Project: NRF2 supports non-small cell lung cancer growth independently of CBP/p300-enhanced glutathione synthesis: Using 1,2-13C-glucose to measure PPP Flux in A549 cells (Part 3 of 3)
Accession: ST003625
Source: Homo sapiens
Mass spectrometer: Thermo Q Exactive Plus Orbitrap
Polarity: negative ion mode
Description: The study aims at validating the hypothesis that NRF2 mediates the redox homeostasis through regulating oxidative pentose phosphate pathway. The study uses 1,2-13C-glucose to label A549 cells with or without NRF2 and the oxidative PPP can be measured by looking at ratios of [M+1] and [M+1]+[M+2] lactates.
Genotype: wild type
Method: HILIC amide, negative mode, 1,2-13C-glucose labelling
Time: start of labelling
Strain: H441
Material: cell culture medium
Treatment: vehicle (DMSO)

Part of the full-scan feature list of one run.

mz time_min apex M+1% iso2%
305.036 1.15 2.0e5 - -
162.939 1.15 1.3e5 - -
286.028 1.15 9.4e4 - -
282.252 1.15 7.1e4 - -
354.993 1.15 6.8e4 - -
148.905 1.15 6.0e4 - -
280.992 1.16 7.8e5 - -
129.055 1.16 7.0e5 - -
227.041 1.16 6.5e5 - -
304.039 1.16 2.9e5 - -
430.991 1.16 2.7e5 28 66
143.990 1.16 1.6e5 - -
213.025 1.16 1.6e5 - -
291.020 1.16 1.3e5 - -
282.988 1.16 9.1e4 - -
150.988 1.16 8.8e4 - -
221.118 1.16 7.9e4 - -
302.005 1.16 6.8e4 - -
171.065 1.16 1.7e5 - -
149.008 1.16 1.3e5 - -
158.988 1.16 1.1e5 - -
128.045 1.16 9.9e4 - -
279.994 1.16 2.3e5 - -
253.074 1.16 1.0e5 - -
434.266 1.16 8.6e4 - -
120.055 1.16 6.1e4 - -
151.042 1.17 4.8e5 - -
241.144 1.17 7.8e4 - -
249.006 1.17 6.6e4 - -
266.103 1.17 6.5e4 - -
105.045 1.18 1.0e5 - -
213.011 1.18 9.6e4 - -
130.058 1.18 6.1e4 - -
314.995 1.18 7.8e4 - -
370.070 1.18 7.1e4 - -
248.846 1.19 5.0e5 - -
503.925 1.19 1.8e5 33 -
95.951 1.19 1.3e5 - -
82.040 1.19 1.2e5 - -
187.046 1.19 8.4e4 - -
